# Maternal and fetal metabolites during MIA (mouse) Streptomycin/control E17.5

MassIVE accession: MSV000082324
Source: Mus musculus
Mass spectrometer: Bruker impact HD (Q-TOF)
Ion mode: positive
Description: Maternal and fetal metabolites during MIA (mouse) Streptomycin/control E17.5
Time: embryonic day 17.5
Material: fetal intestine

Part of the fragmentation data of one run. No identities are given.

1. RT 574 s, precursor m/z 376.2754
# M, 5-20%
79.0552 130.9994 149.0135 318.0453 337.1933
# S, above 20% of base peak
265.2621 339.2156 357.2285 357.3092 376.2726

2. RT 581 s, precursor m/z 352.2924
# M, 5-20%
124.9931 184.0335 185.0788 265.2713 331.3023 343.2915 343.7888 344.2865
# S, above 20% of base peak
184.0741 264.2670

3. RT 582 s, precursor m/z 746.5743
# W, below 5%
743.5495
# M, 5-20%
125.0003 185.0771 577.5214 601.5159 602.5218 746.5724
# S, above 20% of base peak
184.0737

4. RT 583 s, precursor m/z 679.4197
# W, below 5%
184.0416
# M, 5-20%
185.0789
# S, above 20% of base peak
184.0736 679.4197

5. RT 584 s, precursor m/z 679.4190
# W, below 5%
241.0640 561.4796 630.4562 676.4125
# M, 5-20%
677.4048
# S, above 20% of base peak
184.0735 679.4188

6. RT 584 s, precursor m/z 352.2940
# M, 5-20%
83.0832 125.0041 256.2696 265.2578 310.1801 331.3054 343.7848 349.3091
# S, above 20% of base peak
184.0755 264.2693

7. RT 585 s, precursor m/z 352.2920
# M, 5-20%
86.0923 183.8907 184.0361 185.0773 206.0320 257.2658 289.1775
# S, above 20% of base peak
184.0738 264.2727 265.2717

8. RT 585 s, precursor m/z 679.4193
# M, 5-20%
125.0063 166.0630 313.2672 568.0775 639.8913 653.7273 677.3617 677.4126
# S, above 20% of base peak
184.0750 679.4263

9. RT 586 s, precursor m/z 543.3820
# M, 5-20%
150.0770 184.0787 261.1280 336.2918 498.4970 526.3772
# S, above 20% of base peak
149.0754 413.3188 414.3147 525.3741

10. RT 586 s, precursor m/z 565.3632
# W, below 5%
170.1925 226.9509 428.9692 435.3008 479.0238 525.5045 562.3275 562.3685 563.3900
# S, above 20% of base peak
565.3664

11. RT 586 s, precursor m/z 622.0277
# M, 5-20%
167.9440 189.1636 246.9184 329.9563 371.7676 417.2141 539.9968 619.3644 619.4041
# S, above 20% of base peak
622.0281

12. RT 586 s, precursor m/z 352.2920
# M, 5-20%
125.0020 131.0839 248.2470 265.2736 331.3077 343.2860 344.2872
# S, above 20% of base peak
184.0739 256.2639 264.2695

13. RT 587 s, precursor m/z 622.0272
# W, below 5%
231.9133 435.1197 440.9086 610.1057 620.3643 620.3913
# M, 5-20%
477.9940 539.9986 619.3647
# S, above 20% of base peak
622.0274

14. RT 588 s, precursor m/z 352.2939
# M, 5-20%
124.9968 139.8890 184.0436 265.2728 274.0858 331.2990 343.7855
# S, above 20% of base peak
184.0722 264.2715 343.2884

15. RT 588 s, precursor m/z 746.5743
# W, below 5%
577.5159 603.5441
# M, 5-20%
124.9990 185.0767 602.5261 743.5366
# S, above 20% of base peak
184.0738 746.5752

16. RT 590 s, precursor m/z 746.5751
# W, below 5%
86.0984 125.0004 387.2925 743.5626
# M, 5-20%
602.5223
# S, above 20% of base peak
184.0739 746.5707

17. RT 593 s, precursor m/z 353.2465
# M, 5-20%
75.0243 124.9985 127.8473 131.0887 185.0760 331.2975 343.2877
# S, above 20% of base peak
184.0737 264.2672 353.2455

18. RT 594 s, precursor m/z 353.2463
# M, 5-20%
99.0673 265.2726 295.7061 331.3004 343.2820 343.7912 351.2393
# S, above 20% of base peak
184.0735 264.2664 353.2448

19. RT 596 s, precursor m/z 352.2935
# M, 5-20%
82.0577 185.0757 194.9230 256.2637 331.3021 343.7829
# S, above 20% of base peak
184.0745 264.2679 265.2682 343.2865

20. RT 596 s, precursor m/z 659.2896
# M, 5-20%
97.0654 174.9897 477.6980 478.3657 570.2647 619.6291 639.3112 655.4255 657.2372
# S, above 20% of base peak
659.2845

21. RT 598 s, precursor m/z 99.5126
# S, above 20% of base peak
79.0194 88.0038 97.0089 97.0286

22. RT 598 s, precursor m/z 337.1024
# M, 5-20%
172.9193 295.2265 303.2284 303.7359 312.8770 313.2135 314.7451 335.2322
# S, above 20% of base peak
331.2193 337.1054

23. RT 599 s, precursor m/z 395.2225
# M, 5-20%
349.1872 349.2049
# S, above 20% of base peak
116.9731 174.9907 187.0266 189.0050 351.1848 367.1970 372.2067 395.2281

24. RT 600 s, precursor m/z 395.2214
# S, above 20% of base peak
173.0106 174.9912 184.0811 349.1913 351.1864 367.1991 372.2049 374.2082 375.2117 395.2213

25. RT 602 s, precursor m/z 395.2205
# S, above 20% of base peak
130.9987 174.9892 189.0043 203.0206 331.1854 349.1907 367.2039 368.2000 369.1975 372.2042

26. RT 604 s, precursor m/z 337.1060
# M, 5-20%
95.0840 163.9180 166.0741 168.0621 241.0415 295.2021 303.2485 314.2101
# S, above 20% of base peak
331.2176 337.1044

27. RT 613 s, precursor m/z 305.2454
# M, 5-20%
146.0896 195.8663 202.8939 219.0176 301.1680 302.7035
# S, above 20% of base peak
305.2425

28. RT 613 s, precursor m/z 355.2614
# M, 5-20%
111.0491 121.0666 124.0876 131.0888 163.1161 184.0710 202.8737 264.2734 331.3014
# S, above 20% of base peak
355.2591

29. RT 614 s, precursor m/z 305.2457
# W, below 5%
116.0682 228.9272 252.8966 257.9545 265.2559 290.9865
# M, 5-20%
262.0520 290.2045 296.1132
# S, above 20% of base peak
305.2470

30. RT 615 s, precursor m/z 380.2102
# M, 5-20%
341.1825 380.2071
# S, above 20% of base peak
174.9924 185.0107 189.0069 203.0199 339.1847 357.1898 358.1999 359.1955

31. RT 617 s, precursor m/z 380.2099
# M, 5-20%
140.0225 302.1295
# S, above 20% of base peak
130.9988 140.9847 185.0135 189.0078 237.1103 339.1815 357.1931 359.1943

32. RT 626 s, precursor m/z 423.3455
# M, 5-20%
122.1024 163.0148 181.0286 294.1473 337.1625 377.2166 389.2551 399.2649
# S, above 20% of base peak
184.0757 423.3442

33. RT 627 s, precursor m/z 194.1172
# M, 5-20%
135.0464 170.9487
# S, above 20% of base peak
194.1190

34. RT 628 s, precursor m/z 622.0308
# M, 5-20%
204.0814 212.9217 245.9320 289.9365 298.8969 376.8290 522.5170 540.0096 619.3647
# S, above 20% of base peak
622.0276

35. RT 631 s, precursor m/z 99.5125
# S, above 20% of base peak
88.0073 92.9483 97.0044 98.0049

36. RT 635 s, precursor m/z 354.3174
# M, 5-20%
109.1053 124.9995 125.0837 135.9252 265.2706 312.2549 331.3096 336.3707
# S, above 20% of base peak
184.0728 264.2698

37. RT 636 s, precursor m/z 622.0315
# W, below 5%
270.9134
# M, 5-20%
245.9399 289.9404 351.9593 376.7227 477.9803 558.0110 619.3802 620.3723
# S, above 20% of base peak
622.0271

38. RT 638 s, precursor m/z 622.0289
# W, below 5%
132.0858 231.9138 477.9861
# M, 5-20%
181.0524 333.9301 477.0162 540.0065 558.0209 619.3704
# S, above 20% of base peak
622.0287

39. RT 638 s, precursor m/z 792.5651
# M, 5-20%
185.0780 603.5427 606.5573 651.5369 788.6171 789.6208 790.5552 792.5567
# S, above 20% of base peak
184.0734 605.5532

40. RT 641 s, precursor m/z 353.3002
# M, 5-20%
85.0473 96.0849 125.0001 224.1708 317.7553 331.3034 353.3044
# S, above 20% of base peak
184.0735 239.2445 264.2732

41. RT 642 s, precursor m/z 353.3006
# M, 5-20%
77.0055 95.0147 186.0783 313.3014 343.7964 351.1351
# S, above 20% of base peak
184.0759 264.2684 331.3050 343.2829

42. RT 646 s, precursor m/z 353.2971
# M, 5-20%
95.0863 123.1150 185.0784 234.1907 331.3141 332.3025 338.3447 353.3019
# S, above 20% of base peak
184.0746 264.2702

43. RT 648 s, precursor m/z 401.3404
# M, 5-20%
83.0862 121.1061 140.9822 184.0680 248.0804 270.0123 371.2538 387.7584 389.2560
# S, above 20% of base peak
401.3404

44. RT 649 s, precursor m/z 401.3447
# M, 5-20%
145.1076 184.0747 212.9871 241.9748 307.0731 381.7708 391.2565 392.2651 399.2532
# S, above 20% of base peak
401.3422

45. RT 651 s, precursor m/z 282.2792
# M, 5-20%
83.0877 143.1200 166.1557 233.8620 235.9699 246.8820 259.9006 261.8982 279.9004
# S, above 20% of base peak
282.2813

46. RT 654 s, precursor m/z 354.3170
# M, 5-20%
113.0817 313.2881 331.3017 343.2756 343.7865 344.2947 351.8352
# S, above 20% of base peak
184.0738 264.2707 354.3188

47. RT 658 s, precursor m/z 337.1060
# M, 5-20%
125.0570 139.0561 244.1283 268.3060 308.9075 311.9032 323.2407 330.8863 335.2302
# S, above 20% of base peak
337.1042

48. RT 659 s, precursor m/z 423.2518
# S, above 20% of base peak
173.0114 174.9848 189.0065 191.0227 359.2139 360.2124 377.2172 395.2330 398.2319 400.2380

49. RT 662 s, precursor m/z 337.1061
# W, below 5%
289.1429
# M, 5-20%
208.0980 299.3123 335.1819 335.2083 337.1013
# S, above 20% of base peak
298.3119

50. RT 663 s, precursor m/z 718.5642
# W, below 5%
125.0007 185.0760
# S, above 20% of base peak
184.0732 718.5671

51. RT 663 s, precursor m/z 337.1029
# M, 5-20%
299.3111 337.1018
# S, above 20% of base peak
298.3101

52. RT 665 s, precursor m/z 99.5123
# S, above 20% of base peak
87.9933 88.0099 97.0100 98.0076

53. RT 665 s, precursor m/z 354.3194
# M, 5-20%
75.0262 312.3244
# S, above 20% of base peak
77.0043 131.0886 184.0740 264.2653 331.3121 332.3106 343.2884 354.3221

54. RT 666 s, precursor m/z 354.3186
# M, 5-20%
85.0468 86.0992 95.0838 117.0751 303.2873
# S, above 20% of base peak
184.0728 264.2694 312.3324 331.3031 354.3223

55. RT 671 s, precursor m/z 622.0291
# W, below 5%
189.1363 243.9444 381.1382
# M, 5-20%
87.0457 247.9330 331.9513 342.3152 573.3593 619.3572
# S, above 20% of base peak
622.0275

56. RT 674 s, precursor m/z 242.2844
# M, 5-20%
85.1006
# S, above 20% of base peak
242.2834

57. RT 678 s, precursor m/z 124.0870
# M, 5-20%
115.9636
# S, above 20% of base peak
124.0874

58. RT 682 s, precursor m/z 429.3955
# M, 5-20%
81.0707 127.1095 359.1854 364.2452 386.7435 411.3799 427.1833 427.3083
# S, above 20% of base peak
109.1018 393.3744

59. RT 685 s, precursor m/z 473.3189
# M, 5-20%
173.0463 306.1356 362.1977 418.2559 471.3358
# S, above 20% of base peak
249.0668 305.1301 361.1912 417.2599 473.3164

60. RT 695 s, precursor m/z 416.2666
# M, 5-20%
86.0978 184.0777 331.1594 396.2538 398.2581 405.7596
# S, above 20% of base peak
329.1667 395.7542 396.7548 404.7585

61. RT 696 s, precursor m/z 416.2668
# S, above 20% of base peak
189.0066 246.0690 329.1636 394.2463 395.7501 396.2416 396.7530 404.7608 405.2625 405.7561

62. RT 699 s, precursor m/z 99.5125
# M, 5-20%
79.5012 88.0057
# S, above 20% of base peak
97.0096 99.5120

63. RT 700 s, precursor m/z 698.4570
# W, below 5%
262.2513 345.2226
# M, 5-20%
87.0436 125.0029 185.0773 695.9750 696.4976
# S, above 20% of base peak
184.0734 698.4523

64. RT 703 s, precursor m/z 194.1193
# M, 5-20%
135.0448
# S, above 20% of base peak
137.1402 194.1170

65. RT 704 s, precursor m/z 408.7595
# S, above 20% of base peak
131.0006 184.0679 185.0127 213.0453 258.0012 264.2651 349.1842 351.1757 357.1930 408.7596

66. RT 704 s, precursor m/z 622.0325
# M, 5-20%
117.0898 245.9373 267.9347 477.9996 540.0083 573.3730 618.9034 620.3446
# S, above 20% of base peak
619.3641 622.0301

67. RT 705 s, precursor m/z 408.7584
# S, above 20% of base peak
165.0242 184.0732 185.0320 205.0219 241.0450 264.2745 357.2046 359.1744 359.1964 406.3483

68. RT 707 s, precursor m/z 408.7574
# S, above 20% of base peak
124.9967 184.0741 189.0089 239.0880 264.2599 264.2857 336.1847 339.1898 357.1891 359.1863

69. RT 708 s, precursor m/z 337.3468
# M, 5-20%
83.0854 85.1045 98.1071 99.1183 113.1325 128.1115 203.0178 317.1173 335.2951
# S, above 20% of base peak
337.3432

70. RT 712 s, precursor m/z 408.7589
# S, above 20% of base peak
130.9981 155.0376 184.0721 339.1940 357.1976 387.7543 388.7556 389.4552 396.7646 397.2600

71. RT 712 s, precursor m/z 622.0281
# M, 5-20%
99.0790 115.0780 245.9344 331.9521 391.9773 540.0027 618.3906 620.3783
# S, above 20% of base peak
619.3750 622.0276

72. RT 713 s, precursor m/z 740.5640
# W, below 5%
552.5153 732.5299
# M, 5-20%
185.0764 186.0772 285.2505 605.5350
# S, above 20% of base peak
184.0738 736.5776 737.5735 740.5651

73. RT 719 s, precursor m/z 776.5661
# W, below 5%
575.5079 577.5202
# M, 5-20%
146.9828 185.0769 385.2748 597.4844 721.4729 774.6071 776.5672
# S, above 20% of base peak
184.0733

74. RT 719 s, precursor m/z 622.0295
# M, 5-20%
157.1232 175.1366 311.0229 325.2200 393.9791 573.3702
# S, above 20% of base peak
540.0010 619.3669 620.3593 622.0272

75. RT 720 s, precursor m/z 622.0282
# M, 5-20%
175.1325 226.1195 282.1210 331.9475 352.9554 472.3489 558.0046 619.4342
# S, above 20% of base peak
619.3611 622.0250

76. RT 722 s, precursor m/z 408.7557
# S, above 20% of base peak
163.0100 169.0365 184.0715 203.0198 331.2070 337.1600 338.1723 339.1782 357.1728 357.1994

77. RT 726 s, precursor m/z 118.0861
# M, 5-20%
83.9594
# S, above 20% of base peak
118.0862

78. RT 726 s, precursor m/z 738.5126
# W, below 5%
124.9992
# M, 5-20%
185.0768 311.2588 598.4905 734.5670 736.5764
# S, above 20% of base peak
184.0736 597.4885 735.5727

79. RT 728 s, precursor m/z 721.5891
# W, below 5%
124.9975
# M, 5-20%
185.0765 264.2707 579.5240 719.5413 721.5864
# S, above 20% of base peak
184.0738 577.5195 578.5217 718.5396

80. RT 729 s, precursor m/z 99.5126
# S, above 20% of base peak
74.9369 88.0049 97.0114

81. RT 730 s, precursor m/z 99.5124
# S, above 20% of base peak
88.0054 88.0217 97.0099 98.0010

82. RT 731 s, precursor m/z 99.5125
# M, 5-20%
88.0038 89.0041
# S, above 20% of base peak
97.0104 98.0067

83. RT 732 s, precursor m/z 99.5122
# M, 5-20%
98.0096
# S, above 20% of base peak
88.0034 97.0097

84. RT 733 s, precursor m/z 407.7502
# S, above 20% of base peak
86.0963 124.9996 138.1332 163.0084 184.0750 189.0043 259.0150 337.1639 338.1918 357.1952

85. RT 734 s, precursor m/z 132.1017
# M, 5-20%
98.0083 100.0064 109.0212 111.0197
# S, above 20% of base peak
86.0971 97.0099 106.0179 110.0167 120.0247 132.1002

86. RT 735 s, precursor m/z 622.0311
# M, 5-20%
87.0468 97.1002 212.9183 267.9401 282.2987 290.9227 331.9591 619.3692 620.3817
# S, above 20% of base peak
622.0292

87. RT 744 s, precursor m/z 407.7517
# S, above 20% of base peak
86.0964 124.9995 132.9954 184.0694 188.9996 209.0869 258.0021 332.0546 337.1678 399.3449

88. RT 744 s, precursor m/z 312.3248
# M, 5-20%
108.0407 149.0571 158.1585 178.9843 183.0635 214.1008 268.3010 270.2902
# S, above 20% of base peak
312.3231

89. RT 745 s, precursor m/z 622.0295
# M, 5-20%
248.9137 378.9735 540.0029 579.4903 619.3016 619.3945 620.4169
# S, above 20% of base peak
619.3566 620.3677 622.0309

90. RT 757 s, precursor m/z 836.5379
# M, 5-20%
125.0005 185.0772 385.2780 653.5483 832.5746
# S, above 20% of base peak
184.0725 651.5363 652.5394 834.6101 836.5455

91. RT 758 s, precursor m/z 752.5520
# W, below 5%
146.9825 392.2886
# M, 5-20%
185.0765 361.2755 611.5148 612.5330 749.5305 752.5455
# S, above 20% of base peak
184.0730

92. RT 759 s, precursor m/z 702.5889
# M, 5-20%
256.2578 284.2948 523.5287 699.4609 700.4883
# S, above 20% of base peak
184.0748 522.5317 540.5331 541.5245 561.4885

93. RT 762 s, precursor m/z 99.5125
# S, above 20% of base peak
97.0078 98.0058

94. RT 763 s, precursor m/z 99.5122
# M, 5-20%
89.1034 92.9488
# S, above 20% of base peak
88.0035 97.0089

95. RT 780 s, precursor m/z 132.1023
# M, 5-20%
97.0090 108.0110 112.0189 115.9610 118.0280
# S, above 20% of base peak
86.0954 100.0128 110.0190 111.0217 132.1034

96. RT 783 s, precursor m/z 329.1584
# M, 5-20%
180.9183 234.9032 261.8978
# S, above 20% of base peak
222.8624 263.8907 264.8895 281.9062 286.3119 286.9139 329.1570

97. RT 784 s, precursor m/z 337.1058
# M, 5-20%
137.0519 190.8999 213.0878 294.1181 329.9103 335.0811 335.1007 335.1911
# S, above 20% of base peak
335.2259 337.1054

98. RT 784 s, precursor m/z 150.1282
# M, 5-20%
81.0451 94.0754 124.0879 132.0979 133.0757
# S, above 20% of base peak
150.1292

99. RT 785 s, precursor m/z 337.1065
# W, below 5%
137.9601 165.1566
# M, 5-20%
175.0794 289.1429 291.2600 298.9849 335.1516
# S, above 20% of base peak
335.2260 337.1087

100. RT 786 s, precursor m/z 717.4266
# M, 5-20%
87.0428 151.1118 184.0743 193.1601 229.1434 441.2152 577.5278
# S, above 20% of base peak
497.2799 498.2841 717.4244
